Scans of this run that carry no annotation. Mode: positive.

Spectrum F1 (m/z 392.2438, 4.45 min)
mz_array = [392.2421,374.2307,332.2239,289.1958,288.1952,234.1127,198.1488,179.0688,161.1061,139.0638,138.0638,137.0608,120.0813,116.0731];
intensity_array = [100,8,30,7,7,6,40,12,6,8,8,53,22,6];

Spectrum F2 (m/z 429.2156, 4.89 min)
mz_array = [153.0403,152.0565,137.0597];
intensity_array = [26,100,72];

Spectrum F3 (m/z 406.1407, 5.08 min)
mz_array = [309.0872,291.0760,282.0945,281.0898,264.0847,263.0821,247.0862,235.0882,214.1799,206.0824,168.1753];
intensity_array = [15,12,4,17,16,100,7,5,12,6,12];

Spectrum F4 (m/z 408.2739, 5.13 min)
mz_array = [263.0900,215.1858,214.1790,169.1779,168.1740,158.1186,137.0576,136.0626,112.1136];
intensity_array = [9,12,100,17,69,12,11,8,10];

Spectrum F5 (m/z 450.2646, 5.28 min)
mz_array = [450.2655,447.2791,315.2115,314.2170,313.2072,312.1979,299.1889,298.1797,193.0867,177.1489,167.0707,137.0581,131.0005];
intensity_array = [100,3,5,5,23,15,15,18,4,10,4,9,3];

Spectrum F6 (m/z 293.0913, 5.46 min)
mz_array = [265.1002,248.0897,247.0866,232.0632,220.0898,219.0933,205.0751,192.0800];
intensity_array = [17,9,100,4,6,39,5,6];

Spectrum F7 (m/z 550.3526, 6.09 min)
mz_array = [550.3523,534.3464,533.3430,532.3419,408.2880,324.1893,310.1854,184.0749];
intensity_array = [100,10,42,88,6,9,8,12];

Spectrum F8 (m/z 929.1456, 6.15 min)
mz_array = [645.0112,644.0075,326.1355,309.1299,308.1257];
intensity_array = [7,24,4,23,100];

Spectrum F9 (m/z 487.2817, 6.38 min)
mz_array = [432.2220,431.2181,286.2455,285.2427,229.2178,211.2038,146.9820,86.0970];
intensity_array = [7,42,10,100,5,4,80,12];

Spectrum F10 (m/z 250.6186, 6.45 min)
mz_array = [216.9755,198.9669,184.0732,180.9561,172.9526,162.9469,154.9419,136.9311,131.0020,124.9996,118.9227,112.9917,104.1064,86.0976];
intensity_array = [14,21,100,36,15,44,51,63,20,21,32,20,52,20];

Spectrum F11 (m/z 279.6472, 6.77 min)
mz_array = [240.1003,184.0736,181.0260,180.9577,166.0625,162.9469,154.9418,136.9310,124.9997,118.9208,112.9913,110.9749,104.1073,86.0970];
intensity_array = [31,100,20,22,23,32,15,27,75,17,16,11,31,35];

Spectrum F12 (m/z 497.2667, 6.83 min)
mz_array = [474.2012,473.1970,458.2367,457.2324,455.1870,439.2216,377.2655,338.2791,337.2741,337.2045,195.0030,120.9660];
intensity_array = [8,35,16,100,13,13,8,5,32,5,13,8];

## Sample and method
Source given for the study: food metagenome
Instrument: maXis
Preparation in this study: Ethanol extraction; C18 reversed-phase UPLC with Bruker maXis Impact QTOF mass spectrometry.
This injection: extract: ethanol; material: food; method: C18 RP-UPLC, Bruker maXis Impact QTOF
Project: ONR - Human Diet - QTOF
